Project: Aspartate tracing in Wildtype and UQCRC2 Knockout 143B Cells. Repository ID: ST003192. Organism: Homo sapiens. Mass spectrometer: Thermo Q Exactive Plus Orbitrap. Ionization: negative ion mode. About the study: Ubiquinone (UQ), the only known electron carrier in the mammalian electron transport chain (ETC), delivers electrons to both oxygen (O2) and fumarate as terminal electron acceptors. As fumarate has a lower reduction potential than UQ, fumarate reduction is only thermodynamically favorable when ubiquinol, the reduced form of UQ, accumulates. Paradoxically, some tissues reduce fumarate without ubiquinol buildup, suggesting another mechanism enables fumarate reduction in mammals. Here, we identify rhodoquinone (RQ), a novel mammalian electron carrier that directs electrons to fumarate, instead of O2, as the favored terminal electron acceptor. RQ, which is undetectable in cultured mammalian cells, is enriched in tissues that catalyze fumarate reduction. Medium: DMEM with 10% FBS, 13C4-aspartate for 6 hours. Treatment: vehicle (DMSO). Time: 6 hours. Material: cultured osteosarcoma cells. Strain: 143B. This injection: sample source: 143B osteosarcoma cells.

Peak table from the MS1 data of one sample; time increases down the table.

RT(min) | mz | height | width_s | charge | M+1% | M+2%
6.12 | 92.024 | 8.7e4 | 6 | - | - | -
6.12 | 203.066 | 6.1e4 | 19 | - | - | -
6.12 | 82.040 | 5.1e4 | 10 | - | - | -
6.12 | 187.060 | 3.7e4 | 23 | - | - | -
6.12 | 166.061 | 3.4e4 | 10 | - | - | -
6.12 | 99.019 | 3.0e4 | 10 | - | - | -
6.14 | 231.023 | 1.4e5 | 16 | - | - | -
6.14 | 357.133 | 6.7e4 | 15 | - | - | -
6.14 | 173.056 | 6.0e4 | 23 | - | - | -
6.14 | 125.899 | 5.5e4 | 16 | - | - | -
6.14 | 144.029 | 4.4e4 | 20 | - | - | -
6.14 | 108.020 | 3.7e4 | 6 | - | - | -
6.14 | 257.097 | 3.1e4 | 12 | - | - | -
6.14 | 245.971 | 3.0e4 | 13 | - | - | -
6.14 | 164.107 | 2.9e4 | 26 | - | - | -
6.14 | 178.902 | 2.3e4 | 16 | - | - | -
6.17 | 168.026 | 8.8e4 | 13 | - | - | -
6.17 | 157.115 | 7.4e4 | 15 | - | - | -
6.17 | 84.044 | 6.6e4 | 19 | - | - | -
6.17 | 70.028 | 3.3e4 | 15 | - | - | -
6.17 | 302.021 | 2.9e4 | 4 | - | - | -
6.17 | 107.933 | 2.9e4 | 28 | - | - | -
6.17 | 152.034 | 2.7e4 | 26 | - | - | -
6.17 | 143.914 | 2.6e4 | 22 | - | - | -
6.17 | 139.111 | 2.4e4 | 12 | - | - | -
6.17 | 315.081 | 8.4e4 | 10 | 1 | 12 | -
6.19 | 256.093 | 1.8e5 | 16 | - | - | -
6.19 | 104.034 | 8.9e4 | 17 | - | - | -
6.19 | 161.008 | 3.5e4 | 16 | - | - | -
6.19 | 149.055 | 3.0e4 | 10 | - | - | -
6.19 | 320.011 | 2.9e4 | 15 | - | - | -
6.19 | 208.019 | 2.6e4 | 12 | - | - | -
6.19 | 177.091 | 2.5e4 | 22 | - | - | -
6.19 | 120.044 | 2.5e4 | 9 | - | - | -
6.22 | 335.089 | 3.8e4 | 13 | - | - | -
6.22 | 149.060 | 3.4e4 | 6 | - | - | -
6.24 | 157.116 | 7.7e4 | 22 | - | - | -
6.24 | 93.044 | 5.9e4 | 17 | - | - | -
6.24 | 108.020 | 4.4e4 | 10 | - | - | -
6.24 | 126.091 | 3.3e4 | 55 | - | - | -
6.24 | 91.930 | 2.3e4 | 17 | - | - | -
6.27 | 121.039 | 2.1e5 | 7 | - | - | -
6.27 | 137.034 | 1.2e5 | 20 | - | - | -
6.27 | 140.964 | 4.3e4 | 49 | - | - | -
6.27 | 97.064 | 2.6e4 | 10 | - | - | -
6.29 | 124.990 | 6.2e4 | 16 | - | - | -
6.29 | 114.935 | 4.2e4 | 32 | - | - | -
6.29 | 274.104 | 3.9e4 | 16 | - | - | -
6.29 | 79.956 | 3.7e4 | 38 | - | - | -
6.29 | 176.055 | 3.0e4 | 6 | - | - | -
6.29 | 156.138 | 3.0e4 | 58 | - | - | -
6.29 | 168.910 | 2.9e4 | 20 | - | - | -
6.29 | 116.933 | 2.7e4 | 20 | - | - | -
6.29 | 113.096 | 2.5e4 | 9 | - | - | -
6.29 | 293.114 | 2.4e4 | 20 | - | - | -
6.31 | 189.039 | 6.4e4 | 16 | - | - | -
6.31 | 180.957 | 3.7e4 | 41 | - | - | -
6.31 | 164.107 | 2.7e4 | 7 | - | - | -
6.31 | 195.102 | 2.4e4 | 26 | - | - | -
6.34 | 126.904 | 8.5e4 | 23 | - | - | -
6.34 | 162.959 | 3.9e4 | 12 | - | - | -
6.34 | 268.071 | 3.8e4 | 25 | - | - | -
6.34 | 88.003 | 3.6e4 | 35 | - | - | -
6.34 | 121.050 | 3.1e4 | 10 | - | - | -
6.34 | 122.966 | 2.9e4 | 12 | - | - | -
6.34 | 198.113 | 2.8e4 | 7 | - | - | -
6.36 | 125.899 | 5.2e4 | 12 | - | - | -
6.36 | 146.081 | 5.2e4 | 17 | - | - | -
6.36 | 259.129 | 4.5e4 | 25 | - | - | -
6.36 | 105.033 | 3.7e4 | 96 | - | - | -
6.36 | 99.019 | 2.5e4 | 7 | - | - | -
6.37 | 355.097 | 5.5e4 | 43 | - | - | -
6.39 | 167.034 | 9.7e4 | 17 | - | - | -
6.39 | 108.020 | 4.3e4 | 6 | - | - | -
6.39 | 99.924 | 3.1e4 | 42 | - | - | -
6.39 | 188.100 | 2.5e4 | 10 | - | - | -
6.39 | 109.028 | 2.5e4 | 12 | - | - | -
6.41 | 243.062 | 9.6e4 | 15 | - | - | -
6.41 | 180.032 | 9.1e4 | 15 | - | - | -
6.41 | 238.870 | 5.0e4 | 58 | - | - | -
6.41 | 170.081 | 4.1e4 | 107 | - | - | -
6.41 | 312.011 | 3.5e4 | 39 | - | - | -
6.41 | 111.080 | 3.0e4 | 51 | - | - | -
6.41 | 97.064 | 2.9e4 | 7 | - | - | -
6.41 | 183.065 | 2.4e4 | 6 | - | - | -
6.43 | 213.112 | 4.9e4 | 305 | - | - | -
6.43 | 155.946 | 4.4e4 | 36 | - | - | -
6.43 | 214.189 | 3.8e4 | 22 | - | - | -
6.43 | 150.055 | 2.9e4 | 20 | - | - | -
6.43 | 167.053 | 2.6e4 | 19 | - | - | -
6.46 | 157.115 | 7.8e4 | 25 | - | - | -
6.46 | 159.129 | 4.8e4 | 106 | - | - | -
6.46 | 194.939 | 4.3e4 | 42 | - | - | -
6.46 | 156.102 | 4.0e4 | 30 | - | - | -
6.46 | 108.020 | 3.7e4 | 6 | - | - | -
6.46 | 162.959 | 3.7e4 | 22 | - | - | -
6.46 | 283.078 | 2.7e4 | 19 | - | - | -
6.46 | 201.149 | 2.3e4 | 28 | - | - | -
6.46 | 139.039 | 2.3e4 | 7 | - | - | -
6.48 | 240.870 | 7.3e4 | 81 | - | - | -
6.48 | 192.033 | 6.0e4 | 19 | - | - | -
6.48 | 146.965 | 3.6e4 | 13 | - | - | -
6.48 | 191.107 | 2.8e4 | 36 | - | - | -
6.48 | 173.045 | 2.6e4 | 10 | - | - | -
6.48 | 185.092 | 2.6e4 | 15 | - | - | -
6.48 | 156.110 | 2.5e4 | 12 | - | - | -
6.48 | 218.103 | 2.4e4 | 14 | - | - | -
6.51 | 117.048 | 4.0e4 | 17 | - | - | -
6.51 | 201.048 | 3.4e4 | 17 | - | - | -
6.51 | 198.953 | 3.0e4 | 73 | - | - | -
6.51 | 189.076 | 2.8e4 | 10 | - | - | -
6.51 | 128.070 | 2.4e4 | 19 | - | - | -
6.53 | 157.024 | 1.9e5 | 17 | - | - | -
6.53 | 92.024 | 5.5e4 | 10 | - | - | -
6.53 | 233.077 | 5.0e4 | 16 | - | - | -
6.53 | 125.898 | 4.9e4 | 13 | - | - | -
6.53 | 136.039 | 3.8e4 | 126 | - | - | -
6.53 | 161.038 | 3.1e4 | 7 | - | - | -
6.53 | 134.959 | 3.0e4 | 26 | - | - | -
6.53 | 154.094 | 2.3e4 | 7 | - | - | -
6.56 | 113.034 | 1.8e5 | 16 | - | - | -
6.56 | 157.129 | 8.1e4 | 32 | - | - | -
6.56 | 367.139 | 5.1e4 | 17 | 1 | 29 | 15
6.56 | 78.965 | 3.7e4 | 77 | - | - | -
6.56 | 108.020 | 3.5e4 | 9 | - | - | -
6.56 | 201.076 | 3.4e4 | 41 | - | - | -
6.56 | 256.059 | 2.6e4 | 17 | - | - | -
6.58 | 255.132 | 1.7e5 | 17 | 1 | 14 | -
6.58 | 174.061 | 7.3e4 | 16 | - | - | -
6.58 | 289.070 | 6.9e4 | 13 | - | - | -
6.58 | 237.871 | 5.1e4 | 39 | - | - | -
6.58 | 234.872 | 4.7e4 | 79 | - | - | -
6.58 | 190.001 | 3.6e4 | 12 | - | - | -
6.58 | 186.157 | 3.5e4 | 83 | - | - | -
6.58 | 156.050 | 3.2e4 | 16 | - | - | -
6.58 | 133.086 | 3.1e4 | 30 | - | - | -
6.58 | 215.055 | 2.8e4 | 17 | - | - | -
6.58 | 296.073 | 2.8e4 | 13 | - | - | -
6.58 | 272.018 | 2.7e4 | 42 | - | - | -
6.58 | 179.055 | 2.6e4 | 6 | - | - | -
6.60 | 327.159 | 1.0e5 | 20 | 1 | 19 | -
6.60 | 377.142 | 7.1e4 | 46 | - | - | -
6.60 | 134.893 | 3.7e4 | 39 | - | - | -
6.60 | 290.037 | 3.5e4 | 14 | - | - | -
6.60 | 214.054 | 2.9e4 | 16 | - | - | -
6.60 | 94.992 | 2.4e4 | 9 | - | - | -
6.61 | 291.066 | 2.8e4 | 13 | - | - | -
6.63 | 114.055 | 1.0e5 | 10 | - | - | -
6.63 | 174.954 | 4.0e4 | 38 | - | - | -
6.63 | 82.040 | 3.9e4 | 10 | - | - | -
6.63 | 134.972 | 3.1e4 | 6 | - | - | -
6.63 | 127.896 | 2.6e4 | 13 | - | - | -
6.63 | 156.943 | 2.6e4 | 23 | - | - | -
6.65 | 206.046 | 1.3e5 | 48 | - | - | -
6.65 | 116.066 | 3.7e4 | 10 | - | - | -
6.65 | 236.870 | 3.4e4 | 52 | - | - | -
6.65 | 115.002 | 3.3e4 | 72 | - | - | -
6.65 | 161.008 | 3.1e4 | 17 | - | - | -
6.65 | 179.070 | 3.0e4 | 9 | - | - | -
6.65 | 239.871 | 2.8e4 | 50 | - | - | -
6.65 | 126.091 | 2.6e4 | 14 | - | - | -
6.68 | 173.956 | 7.3e4 | 65 | - | - | -
6.68 | 108.020 | 4.5e4 | 6 | - | - | -
6.68 | 114.934 | 4.2e4 | 22 | - | - | -
6.68 | 122.966 | 3.3e4 | 22 | - | - | -
6.68 | 242.872 | 3.2e4 | 49 | - | - | -
6.68 | 188.100 | 2.6e4 | 17 | - | - | -
6.70 | 152.995 | 6.1e4 | 17 | - | - | -
6.70 | 163.075 | 2.7e4 | 36 | - | - | -
6.70 | 165.091 | 2.6e4 | 17 | - | - | -
6.70 | 156.110 | 2.5e4 | 7 | - | - | -
6.72 | 96.976 | 6.7e4 | 115 | - | - | -
6.72 | 125.899 | 4.8e4 | 9 | - | - | -
6.72 | 253.117 | 3.9e4 | 7 | - | - | -
6.72 | 120.044 | 3.7e4 | 30 | - | - | -
6.72 | 82.040 | 2.5e4 | 6 | - | - | -
6.72 | 150.091 | 2.5e4 | 10 | - | - | -
6.75 | 172.045 | 2.9e4 | 14 | - | - | -
6.75 | 122.043 | 2.5e4 | 7 | - | - | -
6.77 | 157.128 | 7.6e4 | 29 | - | - | -
6.77 | 365.123 | 2.5e4 | 10 | - | - | -
6.77 | 141.018 | 2.5e4 | 42 | - | - | -
6.77 | 142.094 | 2.4e4 | 16 | - | - | -
6.80 | 187.107 | 6.5e4 | 16 | - | - | -
6.80 | 325.144 | 4.1e4 | 10 | - | - | -
6.80 | 133.086 | 3.4e4 | 9 | - | - | -
6.80 | 186.084 | 3.0e4 | 20 | - | - | -
6.82 | 206.066 | 1.6e5 | 19 | - | - | -
6.82 | 95.979 | 9.1e4 | 109 | - | - | -
6.82 | 157.116 | 6.7e4 | 14 | - | - | -
6.82 | 218.103 | 6.4e4 | 4 | - | - | -
6.82 | 162.040 | 3.9e4 | 19 | - | - | -
6.82 | 308.012 | 3.1e4 | 30 | - | - | -
6.82 | 143.914 | 2.6e4 | 14 | - | - | -
6.82 | 140.034 | 2.5e4 | 17 | - | - | -
6.85 | 105.935 | 6.6e4 | 170 | - | - | -
6.85 | 158.081 | 4.0e4 | 77 | - | - | -
6.85 | 317.099 | 3.6e4 | 10 | 1 | 34 | -
6.85 | 108.020 | 3.3e4 | 6 | - | - | -
6.85 | 282.084 | 3.0e4 | 14 | - | - | -
